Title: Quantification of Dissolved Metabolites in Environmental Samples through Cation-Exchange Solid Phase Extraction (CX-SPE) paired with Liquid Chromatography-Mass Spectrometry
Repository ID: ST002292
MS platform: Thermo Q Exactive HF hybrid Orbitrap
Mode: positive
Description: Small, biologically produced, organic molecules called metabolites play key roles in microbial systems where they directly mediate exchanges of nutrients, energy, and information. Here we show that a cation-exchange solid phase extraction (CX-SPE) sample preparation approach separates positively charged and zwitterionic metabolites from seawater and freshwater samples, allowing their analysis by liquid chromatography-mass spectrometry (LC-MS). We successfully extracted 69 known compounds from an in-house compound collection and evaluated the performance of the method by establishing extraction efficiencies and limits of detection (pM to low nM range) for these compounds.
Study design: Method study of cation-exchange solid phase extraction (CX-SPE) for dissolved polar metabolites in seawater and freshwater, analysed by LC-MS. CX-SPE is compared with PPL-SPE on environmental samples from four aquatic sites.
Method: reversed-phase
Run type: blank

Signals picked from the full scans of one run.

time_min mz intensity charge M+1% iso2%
9.64 352.155 1.2e5 - - -
9.65 534.255 2.6e5 1 24 -
9.65 297.073 1.7e5 1 15 -
9.65 91.030 1.0e5 - - -
9.66 95.050 3.0e5 - - -
9.67 327.159 1.4e5 1 19 -
9.68 102.092 2.2e5 - - -
9.68 329.215 9.0e4 - - -
9.69 317.211 2.8e5 - - -
9.69 468.166 9.4e4 1 35 -
9.70 404.265 1.5e5 1 26 -
9.71 115.016 1.6e5 - - -
9.71 295.227 9.2e4 - - -
9.72 256.227 9.2e4 - - -
9.72 355.238 3.6e5 1 25 -
9.72 219.138 1.1e5 - - -
9.73 299.258 1.1e5 - - -
9.73 308.280 4.3e5 1 20 -
9.73 474.210 3.1e5 1 23 -
9.73 222.583 1.8e5 2 25 -
9.73 281.248 1.1e5 - - -
9.73 410.160 9.0e4 - - -
9.74 279.207 3.0e5 1 16 -
9.74 291.253 2.3e5 1 22 -
9.74 315.123 2.1e5 1 22 -
9.74 336.311 9.9e4 - - -
9.74 313.235 9.0e4 - - -
9.74 149.060 5.8e5 1 8 -
9.74 337.105 4.8e5 1 19 -
9.74 360.181 2.7e5 1 23 -
9.74 332.149 2.3e5 1 20 -
9.75 188.563 3.7e5 - - -
9.77 430.202 1.7e5 1 29 -
9.78 335.279 2.8e5 1 22 -
9.78 380.337 9.3e4 - - -
9.78 124.041 1.1e5 - - -
9.78 357.261 1.1e5 - - -
9.79 239.623 1.7e5 2 33 -
9.80 315.253 1.6e5 1 20 -
9.80 379.306 1.3e5 1 26 -
9.80 332.280 2.6e5 1 18 -
9.80 279.232 1.8e5 1 19 -
9.80 356.280 9.2e4 - - -
9.81 263.107 4.9e5 1 17 -
9.81 297.243 1.7e5 1 19 -
9.81 401.288 1.4e5 - - -
9.81 218.130 1.0e5 - - -
9.82 440.359 3.7e5 1 24 -
9.82 94.547 8.6e4 - - -
9.82 331.230 3.2e5 1 22 -
9.82 299.034 1.0e5 - - -
9.83 484.385 1.1e5 - - -
9.84 299.258 1.2e5 - - -
9.84 124.041 1.1e5 - - -
9.84 219.138 9.2e4 - - -
9.85 141.014 8.7e4 - - -
9.87 102.092 2.0e5 - - -
9.89 401.118 9.2e4 1 26 -
9.90 221.576 2.5e5 2 26 -
9.90 181.048 1.4e5 - - -
9.90 103.038 1.2e5 - - -
9.90 140.015 8.4e4 - - -
9.91 200.201 1.1e5 - - -
9.92 124.041 1.2e5 - - -
9.92 313.180 9.4e4 - - -
9.92 502.242 2.0e5 - - -
9.92 442.202 1.7e5 1 32 -
9.94 372.096 1.3e5 - - -
9.95 430.202 2.0e5 1 22 -
9.95 468.166 8.5e4 - - -
9.96 188.564 3.1e5 - - -
9.96 371.093 4.8e5 - - -
9.97 188.564 3.2e5 - - -
9.98 315.253 1.2e5 - - -
9.98 165.068 1.2e5 - - -
9.98 167.994 1.7e5 - - -
9.99 274.036 3.0e5 1 15 -
9.99 111.021 3.9e5 - - -
9.99 302.306 1.9e5 - - -
9.99 212.032 8.5e4 - - -
10.00 94.546 1.2e5 - - -
10.02 440.175 8.7e4 - - -
10.03 218.102 1.1e5 2 26 -
10.03 273.112 1.9e5 1 19 -
10.04 458.197 1.8e5 1 34 -
10.04 95.050 2.7e5 - - -
10.05 102.092 2.0e5 - - -
10.05 380.150 1.4e5 1 26 -
10.08 111.021 4.3e5 - - -
10.09 91.030 1.1e5 - - -
10.10 156.991 1.3e5 - - -
10.11 285.112 2.3e5 1 19 -
10.11 111.021 4.1e5 - - -
10.11 188.564 2.9e5 - - -
10.11 256.133 2.7e5 1 23 -
10.12 488.226 3.2e5 1 27 -
10.13 336.254 8.9e4 - - -
10.13 255.232 8.7e4 1 29 -
10.17 371.093 3.1e5 1 28 11
10.17 347.215 2.3e5 1 26 -
10.20 188.564 3.4e5 - - -
10.20 102.092 2.1e5 - - -
10.20 258.279 1.7e5 1 19 -
10.21 95.050 2.7e5 - - -
10.23 319.227 2.9e5 1 24 -
10.24 277.180 5.5e5 1 17 -
10.24 102.092 2.0e5 - - -
10.24 458.197 1.4e5 - - -
10.24 221.117 1.3e5 - - -
10.28 442.202 1.2e5 1 35 -
10.28 399.251 3.7e5 1 22 -
10.31 322.295 2.4e5 1 22 -
10.31 305.269 1.6e5 1 23 -
10.31 148.025 1.4e5 - - -
10.31 318.300 1.1e5 - - -
10.31 309.206 9.5e4 - - -
10.33 111.021 3.9e5 - - -
10.33 188.563 2.8e5 - - -
10.33 358.980 1.1e5 - - -
10.33 388.212 9.5e4 - - -
10.33 273.112 8.4e4 - - -
10.34 343.154 1.2e5 - - -
10.34 365.136 1.1e5 - - -
10.34 163.075 1.8e5 - - -
10.35 380.150 8.7e4 1 25 -
10.36 188.563 3.0e5 - - -
10.37 356.280 1.6e5 1 28 -
10.37 312.253 9.4e4 - - -
10.37 293.175 1.2e5 1 19 -
10.39 470.197 8.9e4 1 36 -
10.39 442.202 1.3e5 1 34 -
10.40 271.227 3.3e5 1 17 -
10.40 430.244 1.0e5 - - -
10.41 102.092 1.9e5 - - -
10.43 111.021 4.2e5 - - -
10.43 219.174 2.1e5 1 18 -
10.45 276.913 1.1e5 - - -
10.45 249.185 2.9e5 1 19 -
10.45 156.991 1.3e5 - - -
10.46 380.078 1.1e5 1 23 -
10.47 293.211 1.3e5 1 28 -
10.48 502.242 2.2e5 1 26 -
10.51 102.092 2.0e5 - - -
10.52 188.563 2.9e5 - - -
10.53 347.212 1.3e5 1 25 -
10.53 124.041 1.1e5 - - -
10.53 302.154 4.7e5 1 26 -
10.54 327.253 1.9e5 1 21 -
10.54 556.443 1.0e5 - - -
10.54 402.250 8.5e4 - - -
10.55 512.416 2.4e5 1 30 -
10.55 372.136 1.1e5 - - -
10.56 468.390 4.4e5 1 27 -
10.56 327.078 4.0e5 1 20 -
10.57 424.364 5.3e5 1 24 -
10.57 102.092 2.1e5 - - -
10.57 188.563 2.5e5 - - -
10.57 336.311 1.7e5 1 19 -
10.57 437.215 1.4e5 1 26 -
10.57 106.029 8.4e4 - - -
10.58 311.164 1.1e5 1 24 -
10.58 380.337 3.5e5 1 23 -
10.58 363.311 8.9e4 - - -
10.59 95.050 2.3e5 - - -
10.59 94.547 8.3e4 - - -
10.60 269.190 1.3e5 1 23 -
10.60 293.211 1.3e5 1 22 -
10.61 288.232 1.7e5 1 22 -
10.62 111.021 4.1e5 - - -
10.64 233.194 3.7e5 1 13 -
10.64 453.257 1.0e5 1 27 -
10.65 105.034 1.1e5 - - -
10.66 343.154 4.3e5 1 24 -
10.66 188.563 2.6e5 - - -
10.66 360.181 3.4e5 - - -
10.66 388.212 3.3e5 1 31 -
10.66 94.546 1.3e5 - - -
10.67 301.141 1.3e5 - - -
10.67 365.136 5.5e5 1 20 -
10.67 324.217 1.1e5 - - -
10.68 502.348 8.7e4 - - -
10.69 480.335 1.0e5 2 48 -
10.70 277.180 1.1e5 - - -
10.70 124.041 1.0e5 - - -
10.70 512.416 1.0e5 1 37 -
10.70 458.322 1.1e5 - - -
10.71 111.021 4.0e5 - - -
10.71 279.159 4.4e5 1 16 -
10.71 468.390 1.1e5 1 29 -
10.72 271.206 1.8e5 1 25 -
10.73 424.364 1.6e5 1 28 -
10.73 228.232 1.0e5 - - -
10.73 102.092 2.1e5 - - -
10.74 380.337 1.7e5 1 24 -
10.75 319.285 1.2e5 - - -
10.75 95.050 2.2e5 - - -
10.75 336.311 1.9e5 - - -
10.76 124.042 1.0e5 - - -
10.77 275.258 1.1e5 - - -
10.77 347.212 3.3e5 1 25 -
